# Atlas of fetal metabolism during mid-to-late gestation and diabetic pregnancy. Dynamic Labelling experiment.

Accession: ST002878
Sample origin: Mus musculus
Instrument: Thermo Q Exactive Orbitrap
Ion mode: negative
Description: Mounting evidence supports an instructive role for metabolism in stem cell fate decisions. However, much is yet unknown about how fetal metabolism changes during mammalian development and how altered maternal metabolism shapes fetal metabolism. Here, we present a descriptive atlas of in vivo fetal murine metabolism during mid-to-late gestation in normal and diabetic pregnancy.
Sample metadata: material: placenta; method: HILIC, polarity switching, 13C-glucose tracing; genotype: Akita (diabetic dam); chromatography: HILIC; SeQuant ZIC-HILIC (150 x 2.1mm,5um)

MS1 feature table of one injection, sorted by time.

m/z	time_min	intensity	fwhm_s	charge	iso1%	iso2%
124.0084	7.23	9.9e4	12	-	-	-
283.0285	7.23	9.1e4	34	-	-	-
188.9609	7.23	8.9e4	9	-	-	-
469.0870	7.23	7.1e4	22	-	-	-
131.0332	7.23	6.8e4	66	-	-	-
137.9876	7.23	6.4e4	12	-	-	-
125.0213	7.23	6.3e4	12	-	-	-
361.0053	7.23	5.3e4	37	-	-	-
208.9987	7.23	5.0e4	15	-	-	-
243.0973	7.23	4.8e4	15	-	-	-
140.0031	7.23	4.2e4	12	-	-	-
130.9969	7.23	2.5e4	40	-	-	-
99.9242	7.23	2.2e4	132	-	-	-
188.1025	7.29	1.6e5	19	-	-	-
264.1076	7.29	1.2e5	25	-	-	-
443.1374	7.29	1.1e5	25	-	-	-
145.0966	7.29	1.0e5	19	-	-	-
280.0191	7.29	8.2e4	22	-	-	-
302.0009	7.29	4.3e4	16	-	-	-
86.0232	7.29	3.8e4	111	-	-	-
169.0601	7.34	1.0e5	16	-	-	-
309.0302	7.34	9.7e4	9	-	-	-
133.0258	7.34	9.5e4	12	-	-	-
142.0494	7.34	9.0e4	25	-	-	-
213.0500	7.34	8.6e4	13	-	-	-
139.0497	7.34	8.1e4	13	-	-	-
182.0418	7.34	6.0e4	9	-	-	-
444.1342	7.34	5.1e4	13	-	-	-
169.9844	7.34	4.9e4	12	-	-	-
125.0704	7.34	4.5e4	13	-	-	-
202.1183	7.34	3.8e4	16	-	-	-
157.0601	7.34	3.5e4	53	-	-	-
225.0977	7.34	3.4e4	22	-	-	-
576.1748	7.34	2.7e4	12	-	-	-
108.0439	7.34	2.1e4	48	-	-	-
281.0864	7.34	2.1e4	31	-	-	-
208.0188	7.39	1.8e5	15	-	-	-
345.0271	7.39	1.7e5	12	-	-	-
383.0818	7.39	1.7e5	12	-	-	-
359.0427	7.39	1.3e5	12	-	-	-
329.0587	7.39	1.2e5	12	-	-	-
150.9929	7.39	1.1e5	12	-	-	-
405.0634	7.39	9.1e4	12	-	-	-
423.0278	7.39	7.2e4	25	-	-	-
213.0154	7.39	6.5e4	43	-	-	-
175.0362	7.39	6.0e4	12	-	-	-
301.9645	7.39	5.2e4	25	-	-	-
391.0480	7.39	5.2e4	15	-	-	-
283.1035	7.39	3.7e4	19	-	-	-
294.0345	7.39	2.5e4	15	-	-	-
224.0814	7.39	1.6e4	28	-	-	-
343.0893	7.44	1.4e5	25	-	-	-
351.0920	7.44	1.2e5	15	-	-	-
196.0211	7.44	1.1e5	15	-	-	-
140.0102	7.44	8.4e4	25	-	-	-
410.0966	7.44	6.8e4	25	-	-	-
273.9909	7.44	6.3e4	12	-	-	-
195.0048	7.44	3.9e4	19	-	-	-
228.0626	7.44	2.4e4	19	-	-	-
225.0633	7.44	2.3e4	22	-	-	-
176.9342	7.44	2.2e4	15	-	-	-
313.0514	7.44	2.0e4	59	-	-	-
269.0878	7.44	1.9e4	28	-	-	-
269.2110	7.44	1.4e4	48	-	-	-
295.0185	7.49	1.5e5	16	-	-	-
152.0102	7.49	1.4e5	28	-	-	-
382.0986	7.49	1.1e5	12	-	-	-
214.0583	7.49	6.4e4	15	-	-	-
294.0496	7.49	5.8e4	22	-	-	-
316.0328	7.49	5.5e4	16	-	-	-
144.0761	7.49	4.5e4	16	-	-	-
224.0218	7.49	3.4e4	19	-	-	-
215.0448	7.49	3.2e4	22	-	-	-
428.0552	7.49	2.7e4	19	-	-	-
557.0772	7.49	2.0e4	25	-	-	-
299.0257	7.49	1.9e4	29	-	-	-
221.1532	7.49	1.3e4	25	-	-	-
95.9602	7.54	1.0e5	28	-	-	-
118.9499	7.54	8.5e4	28	-	-	-
244.0319	7.54	8.1e4	25	-	-	-
211.9985	7.54	6.8e4	16	-	-	-
180.9504	7.54	6.6e4	25	-	-	-
84.0439	7.54	4.9e4	16	-	-	-
144.9738	7.54	4.5e4	28	-	-	-
250.0919	7.54	4.2e4	22	-	-	-
146.0267	7.54	4.1e4	12	-	-	-
280.0342	7.54	3.6e4	22	-	-	-
168.0084	7.54	3.6e4	16	-	-	-
98.9722	7.54	2.9e4	25	-	-	-
242.9428	7.54	2.3e4	13	-	-	-
100.0209	7.54	2.1e4	19	-	-	-
158.9425	7.54	2.0e4	16	-	-	-
449.1048	7.54	2.0e4	13	-	-	-
144.0279	7.54	1.8e4	28	-	-	-
294.1777	7.54	1.3e4	22	-	-	-
337.0766	7.59	1.7e5	13	-	-	-
168.0414	7.59	1.4e5	28	-	-	-
203.0658	7.59	1.0e5	32	-	-	-
229.0815	7.59	9.7e4	26	-	-	-
136.9605	7.59	5.0e4	25	-	-	-
520.1417	7.59	2.8e4	13	-	-	-
295.9879	7.59	1.9e4	19	-	-	-
132.0444	7.59	1.9e4	16	-	-	-
152.0700	7.59	1.9e4	48	-	-	-
233.9805	7.59	1.8e4	23	-	-	-
199.0598	7.59	1.4e4	32	-	-	-
139.9740	7.59	1.4e4	62	-	-	-
373.0399	7.59	1.1e4	16	-	-	-
259.9753	7.65	1.3e5	16	-	-	-
306.0483	7.65	1.1e5	22	-	-	-
480.1811	7.65	7.9e4	19	1	22	-
309.0302	7.65	7.9e4	10	-	-	-
316.1134	7.65	7.3e4	22	-	-	-
382.5485	7.65	5.4e4	16	-	-	-
299.9675	7.65	4.7e4	16	-	-	-
365.9386	7.65	2.9e4	13	-	-	-
310.0035	7.65	1.9e4	16	-	-	-
132.8662	7.65	1.6e4	29	-	-	-
169.0855	7.65	1.3e4	38	-	-	-
240.1422	7.65	1.1e4	13	-	-	-
137.0227	7.65	1.0e4	13	-	-	-
185.0552	7.70	6.7e4	23	-	-	-
308.0973	7.70	5.8e4	23	-	-	-
296.0851	7.70	5.3e4	16	-	-	-
356.1058	7.70	4.4e4	16	-	-	-
236.0635	7.70	3.7e4	19	-	-	-
214.9688	7.70	3.4e4	23	-	-	-
766.1040	7.70	2.4e4	16	-	-	-
162.0756	7.70	1.8e4	16	-	-	-
117.0541	7.70	1.4e4	22	-	-	-
122.9659	7.75	1.4e5	52	-	-	-
188.9378	7.75	1.1e5	36	-	-	-
196.0687	7.75	7.2e4	13	-	-	-
142.9970	7.75	4.7e4	26	-	-	-
204.9118	7.75	3.5e4	33	-	-	-
258.0583	7.75	3.4e4	16	-	-	-
254.9620	7.75	2.5e4	16	-	-	-
423.0075	7.75	2.5e4	13	-	-	-
170.1001	7.75	2.3e4	61	-	-	-
239.0153	7.75	2.1e4	19	-	-	-
134.9715	7.75	1.5e4	29	-	-	-
215.0312	7.75	1.5e4	13	-	-	-
298.0225	7.81	1.8e5	23	-	-	-
228.9304	7.81	1.6e5	26	-	-	-
150.0326	7.81	1.3e5	17	-	-	-
580.0435	7.81	1.2e5	20	1	18	-
162.9589	7.81	1.1e5	26	-	-	-
171.0395	7.81	1.1e5	23	-	-	-
268.0849	7.81	9.5e4	17	-	-	-
140.9765	7.81	8.5e4	45	-	-	-
188.0096	7.81	7.4e4	13	-	-	-
170.9831	7.81	6.6e4	13	-	-	-
498.0410	7.81	5.3e4	20	-	-	-
294.9023	7.81	4.8e4	23	-	-	-
226.9950	7.81	4.0e4	26	-	-	-
206.9484	7.81	3.8e4	33	-	-	-
334.8947	7.81	3.6e4	23	-	-	-
347.9991	7.81	3.1e4	19	-	-	-
126.0016	7.81	2.7e4	20	-	-	-
468.0304	7.81	2.6e4	17	-	-	-
244.9045	7.81	2.5e4	29	-	-	-
312.0097	7.81	2.0e4	26	-	-	-
278.5272	7.81	1.8e4	17	-	-	-
198.9528	7.81	1.8e4	36	-	-	-
171.9588	7.81	1.6e4	29	-	-	-
138.9398	7.81	1.6e4	36	-	-	-
237.9308	7.81	1.2e4	17	-	-	-
103.0385	7.86	1.7e5	13	-	-	-
509.0790	7.86	1.1e5	17	-	-	-
416.0246	7.86	5.3e4	17	-	-	-
169.0102	7.86	5.2e4	13	-	-	-
232.9233	7.86	4.5e4	20	-	-	-
348.1394	7.86	3.3e4	17	-	-	-
208.9332	7.86	3.0e4	20	-	-	-
230.0211	7.86	2.5e4	17	-	-	-
329.0286	7.86	2.2e4	59	-	-	-
184.9664	7.86	2.0e4	60	-	-	-
170.0807	7.86	1.6e4	55	-	-	-
141.0653	7.86	1.5e4	23	-	-	-
276.1088	7.86	1.4e4	13	-	-	-
120.9707	7.86	1.3e4	32	-	-	-
167.0521	7.86	1.3e4	29	-	-	-
199.1324	7.86	1.1e4	23	-	-	-
116.0450	7.92	1.6e5	13	-	-	-
280.0215	7.92	1.5e5	20	-	-	-
99.0072	7.92	1.4e5	27	-	-	-
337.0540	7.92	1.4e5	20	-	-	-
313.0431	7.92	1.3e5	20	-	-	-
647.0613	7.92	1.2e5	17	-	-	-
294.0482	7.92	1.2e5	23	-	-	-
532.1315	7.92	1.0e5	10	1	34	-
388.9730	7.92	6.4e4	13	-	-	-
138.0269	7.92	5.5e4	13	-	-	-
648.1962	7.92	4.3e4	17	-	-	-
534.0619	7.92	4.2e4	13	-	-	-
302.0034	7.92	4.2e4	16	-	-	-
553.0451	7.92	4.0e4	20	-	-	-
80.7569	7.92	3.7e4	17	-	-	-
160.9604	7.92	3.2e4	30	-	-	-
360.9827	7.92	3.0e4	13	-	-	-
